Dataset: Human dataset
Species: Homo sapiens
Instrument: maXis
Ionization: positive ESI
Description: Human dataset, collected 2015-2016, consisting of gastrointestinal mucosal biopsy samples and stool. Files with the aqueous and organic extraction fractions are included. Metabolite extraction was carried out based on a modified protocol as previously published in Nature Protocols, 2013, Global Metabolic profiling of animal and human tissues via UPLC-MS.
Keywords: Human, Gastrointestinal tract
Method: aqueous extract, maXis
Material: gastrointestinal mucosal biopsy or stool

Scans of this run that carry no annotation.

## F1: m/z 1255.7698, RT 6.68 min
strong (>30%): 730.9175 656.6097 284.1341 136.0802 132.1057 129.1066 120.0858
medium (5-30%): 913.5077 912.8399 677.8788 677.6241 397.2206 298.1845 258.1168 249.1681 231.1089 226.1261 219.1210 201.1279 191.1243 189.1303 185.1340 185.0975 183.1555 171.1179 141.1069 129.0695 110.0760

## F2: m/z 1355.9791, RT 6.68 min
strong (>30%): 912.8472 684.8848 649.3748 284.1336 249.1692 189.1309 136.0811 132.1051 129.1068 120.0856 110.0745
medium (5-30%): 912.5200 875.1503 841.7814 730.9216 685.1475 684.6382 677.9117 397.2204 240.1054 226.1254 201.1284 191.1251 183.1541 157.1397 143.1235 130.1108 103.0578

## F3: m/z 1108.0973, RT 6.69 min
strong (>30%): 684.6243 266.1659 240.1044 189.1285 159.0993 136.0796 129.1071 120.0848
medium (5-30%): 813.1189 656.8597 656.6131 649.8707 631.5944 397.2180 363.1759 284.1378 267.1157 260.1155 226.1268 219.1206 217.1409 212.1483 185.1689 183.1579 167.0877 143.1230 129.0694 110.0743

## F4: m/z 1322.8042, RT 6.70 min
strong (>30%): 284.1293 136.0767 129.1047 120.0838 110.0729
medium (5-30%): 912.8357 731.1559 730.9083 685.1234 684.8812 656.8667 656.6033 397.2134 360.1485 290.1609 285.1317 240.1002 216.1059 201.1249 200.1076 189.1276 185.1680 173.1311 167.0838 143.1201 141.1048 132.1032 102.0561

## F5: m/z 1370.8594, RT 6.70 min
strong (>30%): 284.1277 189.1271 136.0788 129.1050 120.0831
medium (5-30%): 875.1395 842.1160 767.6733 730.9047 713.6544 713.1489 685.3806 684.8740 677.8787 657.1024 650.1199 649.5992 285.1357 245.0848 231.1065 226.1203 219.1166 200.1074 185.0967 183.1533 132.1034 115.0870 110.0731

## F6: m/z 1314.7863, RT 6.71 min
strong (>30%): 397.2147 284.1291 189.1280 136.0780 129.1059 120.0825
medium (5-30%): 913.1594 912.8478 841.7887 731.4062 731.1542 730.9131 713.6423 684.8733 656.3561 649.3582 302.2112 249.1293 226.1593 226.1239 201.1272 185.0968 183.1519 143.1206 141.1046 132.1051 115.0891 110.0738

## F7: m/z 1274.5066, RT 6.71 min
strong (>30%): 656.6078 284.1295 189.1268 136.0779 129.1042 120.0834 110.0732
medium (5-30%): 841.7795 731.1440 730.8945 694.3601 685.1267 684.8699 657.1036 347.1817 244.0975 240.1001 231.1035 229.1264 226.1616 219.1138 203.1094 201.1293 191.1252 169.1012 143.1217 138.0557 132.1046

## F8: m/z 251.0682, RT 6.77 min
strong (>30%): 149.0212
medium (5-30%): 234.9969 215.0044 203.9951 197.0499 196.9694 196.0509 195.0088 194.9681 193.9879 189.9958 186.0038 176.9953 175.9786 168.9756 163.9820 150.9783 150.0233 149.0543 147.9650 131.0180 130.0067 121.0257 121.0019 117.0395 111.9954 105.0298 102.9903

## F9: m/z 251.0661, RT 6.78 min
strong (>30%): 149.0177
medium (5-30%): 243.0038 225.0839 224.9915 196.0526 195.0056 193.9873 185.9984 178.0156 176.9973 168.9751 167.9979 167.9077 161.9701 156.9891 150.0216 149.0549 148.8982 139.9827 139.0083 133.0563 130.0099 124.0850 121.0224 117.9559 103.9901 93.9844 93.0732

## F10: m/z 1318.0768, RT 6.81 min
strong (>30%): 730.6290 677.8469 656.5786 656.3355 284.1185 219.1090 189.1211 183.1459 143.1145 136.0733 129.1000 120.0794 110.0698
medium (5-30%): 974.1712 842.4335 730.8812 713.1211 347.1679 324.1224 302.2052 249.1527 240.0955 226.1483 226.1142 191.1148 138.0512 132.0995 121.0809

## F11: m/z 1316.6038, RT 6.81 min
strong (>30%): 713.1360 684.6025 284.1188 226.1178 157.1316 143.1176 136.0731 129.1001 120.0788 110.0695
medium (5-30%): 1023.1889 974.8359 912.4670 875.4386 730.8768 684.8428 656.5818 249.1557 240.0966 213.1557 211.1401 201.1198 189.1195 173.1246 132.1006 104.0515 103.0513 101.0730

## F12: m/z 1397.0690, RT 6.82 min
strong (>30%): 912.7998 684.6138 284.1941 284.1183 226.1506 219.1093 189.1196 136.0731 129.1007 120.0787
medium (5-30%): 974.1783 767.6552 684.8577 418.1997 405.2062 397.2043 366.6820 347.1645 302.2022 285.1239 249.1561 226.1178 201.1162 200.1002 187.0501 171.1130 152.0522 110.0703

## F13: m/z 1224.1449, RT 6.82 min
strong (>30%): 284.1194 136.0730 129.0996 120.0782
medium (5-30%): 875.4377 875.1347 874.7614 767.4047 684.8505 656.3374 631.8168 581.2723 324.1229 302.2033 285.1190 266.1560 245.0713 230.0719 219.1086 217.1283 211.1449 191.1137 189.1200 185.0854 121.0831 110.0690 104.0519 102.0526

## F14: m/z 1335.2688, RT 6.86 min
strong (>30%): 685.1121 284.1261 242.1496 219.1162 189.1258 183.1493 183.1145 171.1116 136.0766 129.1034 120.0825
medium (5-30%): 974.1979 842.4447 713.1352 684.8692 678.1175 677.8634 655.3349 649.8558 363.1690 353.2226 240.0987 204.0873 203.1036 201.1255 200.1035 185.1314 119.0500

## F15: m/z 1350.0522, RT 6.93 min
strong (>30%): 804.7317 685.1149 684.8635 656.3516 640.3306 603.0491 436.8919 397.2079 284.1251 274.0924 226.1539 202.0843 200.1006 189.1267 159.0760 143.1157 136.0784 132.1018 129.1018 120.0816
medium (5-30%): 1252.3042 913.4941 842.4716 730.8953 685.3624 306.0526 227.0648 155.0932

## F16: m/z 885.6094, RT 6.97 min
strong (>30%): 159.0889 136.0739 129.1008 120.0798
medium (5-30%): 860.0991 809.4153 427.1753 367.1598 244.0897 243.1288 231.0950 227.1002 216.0951 213.0843 207.1089 203.0981 201.1207 201.0840 200.1366 199.1048 197.1263 185.1246 155.0806 141.1009 130.0625 110.0698 102.0528 101.0693

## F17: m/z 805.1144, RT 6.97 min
strong (>30%): 159.0893 136.0734 129.1005 120.0790
medium (5-30%): 284.1185 258.1167 254.1468 240.1326 228.1321 213.0836 207.1096 201.1207 197.1255 187.0720 186.0861 185.1254 185.0912 171.1471 171.1097 170.0585 169.1317 157.1313 155.0795 132.0786 130.0633 121.0820 110.0694 103.0532

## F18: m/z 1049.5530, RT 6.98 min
strong (>30%): 357.1367 246.1046 244.0897 229.0793 120.0790
medium (5-30%): 808.3896 709.3270 571.2613 470.2183 450.2318 374.1651 358.1382 357.1704 340.1436 319.1937 235.1034 231.0952 229.1147 227.0994 226.0790 216.0960 201.0857 199.1049 187.1402 159.0749 136.0734 133.0591 129.1000

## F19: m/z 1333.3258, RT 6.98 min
strong (>30%): 284.1225 136.0730 129.1016 120.0792
medium (5-30%): 1320.7855 1142.6265 731.6227 731.3725 684.8524 656.5855 656.3397 649.3229 613.2827 603.2924 581.2790 502.2498 466.2640 340.1967 302.2094 290.1435 244.0890 231.0963 226.1161 200.0983 191.1139 169.0970 167.0781 143.1172

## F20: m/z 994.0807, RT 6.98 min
strong (>30%): 357.1375 246.1032 244.0881 229.0795 227.0991 159.0863 136.0739 129.1013 129.0647 120.0797 103.0525 102.0533
medium (5-30%): 709.3323 571.2625 357.1708 240.1309 231.0965 217.1377 213.0848 199.1387 197.1269 190.0796 185.0879 155.0799 143.1142 138.0531 130.0625 115.0854

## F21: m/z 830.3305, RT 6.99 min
strong (>30%): 159.0898 136.0740 129.1001 120.0791
medium (5-30%): 644.8236 427.1807 297.1502 284.1209 258.1172 254.1445 228.1303 226.1514 213.0845 201.1193 200.1355 187.0714 186.1234 185.1634 185.1261 185.0901 171.1459 171.1111 157.1310 155.0796 132.0794 130.1048 130.0641 110.0698

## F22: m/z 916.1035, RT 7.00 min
strong (>30%): 159.0889 136.0746 129.1007 120.0786
medium (5-30%): 894.4771 893.9799 809.4147 588.2557 484.2772 433.2031 427.1760 386.1978 284.1175 258.1198 242.1094 226.1521 213.0854 201.1221 199.1397 185.1242 185.0915 181.0971 171.1098 169.1305 157.1301 141.0997 130.0641 110.0700

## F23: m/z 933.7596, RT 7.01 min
strong (>30%): 357.1357 284.1170 246.1057 244.0892 235.1028 226.1157 226.0806 199.1062 185.1643 171.1099 159.0900 136.0746 133.0585 129.1017 120.0791
medium (5-30%): 470.2163 374.1656 359.1575 357.1688 276.1676 240.1306 229.0777 201.0849 197.1255 173.1233 172.0684 155.0774 104.0511

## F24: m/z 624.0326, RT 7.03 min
strong (>30%): 622.0298
medium (5-30%): 540.0059
weak (<5%): 558.0153 477.9883

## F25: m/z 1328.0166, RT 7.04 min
strong (>30%): 656.5927 397.2056 324.1268 284.1259 244.0926 229.1513 143.1163 136.0750 129.1030 120.0806
medium (5-30%): 1166.4064 1106.0416 913.4813 690.3231 685.1118 414.2969 354.1818 315.1603 272.1631 230.1521 226.1551 203.1073 189.1242 185.1645 183.1134 171.1117 167.0801 155.1893

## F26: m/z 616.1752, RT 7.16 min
strong (>30%): 616.1751 557.1628
medium (5-30%): 614.1770 558.1669 499.1603 149.0200
weak (<5%): 558.2428 540.0032 498.1535 493.9877 489.2630 475.8666 452.2574 439.1521 419.3200 384.7410 381.7486 335.8917 330.9337 311.1584 269.9950 242.1877 201.1229 172.9888 169.9435 168.0030 157.1343 137.0799

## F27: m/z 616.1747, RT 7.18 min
strong (>30%): 616.1752 557.1619
medium (5-30%): 614.1753 558.1646
weak (<5%): 597.5708 559.1691 555.1696 543.1458 542.1268 498.1515 471.3073 393.9724 163.0367

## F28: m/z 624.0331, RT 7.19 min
strong (>30%): 622.0296
medium (5-30%): 540.0059
weak (<5%): 558.0173 477.9877

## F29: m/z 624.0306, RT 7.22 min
strong (>30%): 622.0297
medium (5-30%): 540.0053
weak (<5%): 558.0156 477.9887 475.9923 393.9695

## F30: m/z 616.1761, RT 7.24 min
strong (>30%): 616.1752 557.1628
medium (5-30%): 614.1797 558.1640
weak (<5%): 559.1687 555.1649 498.1489

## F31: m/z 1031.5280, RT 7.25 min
strong (>30%): 794.4039 326.1667 244.0890 223.0199 211.1436 204.1340 159.0893 136.0749 129.1027 120.0823
medium (5-30%): 907.4775 631.3352 454.2323 433.1585 388.2534 315.1287 280.1256 256.1310 242.1857 242.1516 227.1746 221.1280 197.1266 185.1289 183.1472 157.0927 121.0852 110.0702

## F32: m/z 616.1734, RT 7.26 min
strong (>30%): 616.1730 557.1600
medium (5-30%): 614.1761 558.1624
weak (<5%): 559.1655 556.1692 555.1638 543.1432 498.1464

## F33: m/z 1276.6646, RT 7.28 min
strong (>30%): 1231.3414 1092.6125 1091.6001 1021.5674 1020.5686 908.4877 907.4795 795.4039 794.3994 631.3341 617.1747 616.1722 615.1620 454.2253 326.1669 317.2149 315.1285 314.1130 242.1865 242.1465 223.0209 211.1431 204.1331 136.0738 129.1020 120.0796
medium (5-30%): 455.2321 280.1257

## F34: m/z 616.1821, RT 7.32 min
strong (>30%): 616.1829 557.1683
medium (5-30%): 614.1856 558.1713
weak (<5%): 559.1725 555.1733 498.1548

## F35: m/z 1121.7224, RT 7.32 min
strong (>30%): 1092.6219 1091.6168 1021.5833 1020.5778 908.4982 907.4937 795.4118 794.4099 631.3438 525.2699 454.2329 429.1829 428.2163 326.1736 315.1312 314.1194 284.1994 244.0948 211.1455 204.1363 183.1507 136.0767 129.1034 120.0818
medium (5-30%): 741.3295 242.1517 217.0652 173.0755

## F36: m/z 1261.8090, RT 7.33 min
strong (>30%): 1091.6173 1020.5789 907.4937 795.4141 794.4088 741.3287 631.3458 616.1793 454.2339 326.1743 315.1301 314.1197 204.1360 183.1510 129.1032
medium (5-30%): 1092.6229 1021.5847 908.4957 742.3307 525.2700 429.1844 428.2178 388.2587 317.2203 286.1241 244.0950 136.0770 120.0824

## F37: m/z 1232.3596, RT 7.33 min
strong (>30%): 616.1772 615.1721
medium (5-30%): 1232.3596 1230.3617 617.1826 613.1761 597.1625 572.1886 571.1841 498.1555 120.0807
weak (<5%): 1229.3625 1081.1332 618.1863 614.1846 569.1860 499.1535 143.1201 141.1017 136.0781 110.0706

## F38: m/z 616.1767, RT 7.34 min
strong (>30%): 616.1776 557.1642
medium (5-30%): 614.1802 558.1666
weak (<5%): 559.1683 555.1667 498.1494

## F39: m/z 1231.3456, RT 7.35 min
strong (>30%): 1231.3462 616.1720 615.1672
medium (5-30%): 1229.3513 617.1765 614.1766 572.1788 571.1767 498.1429 129.1018 120.0809
weak (<5%): 618.1831 613.1704 570.1773 561.1596 557.1608 556.1511 499.1540 185.1620

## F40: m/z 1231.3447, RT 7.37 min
strong (>30%): 616.1727 615.1670
medium (5-30%): 1231.3462 1229.3491 618.1827 617.1768 613.1752 572.1841 571.1774 498.1526 129.1022 120.0801
weak (<5%): 614.1813 597.1545 560.1563 557.1543 200.1005 136.0767 102.0564

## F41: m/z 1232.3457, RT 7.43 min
strong (>30%): 1232.3461 617.1740 616.1725 615.1663
medium (5-30%): 1230.3464 685.1135 656.5940 614.1718 613.1702 597.1585 572.1821 571.1772 499.1512 498.1507 358.1756 342.1736 284.1232 244.0889 204.0862 186.1251 169.1348 168.0662 138.0544 136.0766 129.1012 120.0809
weak (<5%): 684.8751 101.0727

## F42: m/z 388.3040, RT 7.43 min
strong (>30%): 388.3045 144.1003
medium (5-30%): 337.0583 331.1650 330.0591 324.8435 314.9567 310.9409 305.8793 301.1514 291.9446 278.8026 238.0386 231.9899 228.8429 227.1194 224.9117 209.1866 173.0253 170.0030 169.0170 153.1298 145.0518 133.9675 128.9876 115.9647 109.1018 86.0345

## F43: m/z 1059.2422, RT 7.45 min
strong (>30%): 978.0106 913.4887 676.3467 676.0061 675.6658 652.3270 617.1792 616.1747 560.2960 499.2887 386.2204 340.1647 331.1578 329.1461 312.1191 244.0929 204.0872 200.1060 183.1457 183.0788 168.0684 159.0927 155.0832 136.0747 129.1024 120.0809 110.0718 101.0701

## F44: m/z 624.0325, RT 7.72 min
strong (>30%): 622.0294
medium (5-30%): 540.0048 477.9884
weak (<5%): 558.0159 475.9920

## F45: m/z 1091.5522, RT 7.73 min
strong (>30%): 1013.0160 978.5137 977.9938 849.4459 785.4006 756.0399 755.3854 731.7073 675.6762 652.3338 651.9930 328.1658 311.1382 274.0886 271.1403 258.1054 257.1243 244.0924 226.1170 213.0893 200.1368 200.1010 169.0945 138.0526 129.1023 129.0632 120.0801 102.0571

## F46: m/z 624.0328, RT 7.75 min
strong (>30%): 622.0291
medium (5-30%): 540.0052 477.9880
weak (<5%): 558.0150 475.9927 393.9699

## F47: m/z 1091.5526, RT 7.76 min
strong (>30%): 1013.5124 676.6781 676.3466 676.0147 675.6802 652.6675 652.3329 652.0044 558.2506 499.2826 358.1714 271.1392 258.1082 257.1210 244.0879 240.1349 228.1344 204.0854 200.1364 200.1033 168.0668 146.0934 138.0542 136.0748 129.1026 129.0648 120.0802 101.0715

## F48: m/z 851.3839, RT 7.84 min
strong (>30%): 437.1869
medium (5-30%): 438.1900 159.0887 129.1003 120.0790
weak (<5%): 439.1911 136.0730 130.0631

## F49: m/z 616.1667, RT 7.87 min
strong (>30%): 616.1661 557.1581
medium (5-30%): 614.1680 558.1564 555.1512 498.1466
weak (<5%): 614.2620 584.1743 559.1639 556.9886 556.1508 544.1904 503.7126 499.2657 478.0526 476.9927 464.7474 464.2976 381.7862 359.0002 300.0663 275.1502 274.9524 266.9820 238.9135 212.1341 130.1035 102.0530

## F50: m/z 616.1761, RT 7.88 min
strong (>30%): 616.1735 557.1625
medium (5-30%): 614.1761 558.1613 555.1640
weak (<5%): 614.3834 559.1685 557.2897 556.9538 556.1736 540.0068 523.9813 503.7058 500.1476 498.1483 490.7545 486.1374 484.7491 454.2844 382.2246 366.2118 365.1931 349.9447 256.1490 249.0911 238.0733 195.0883 129.0996

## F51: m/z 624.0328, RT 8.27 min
strong (>30%): 622.0291
medium (5-30%): 540.0051
weak (<5%): 558.0148 477.9888 393.9695
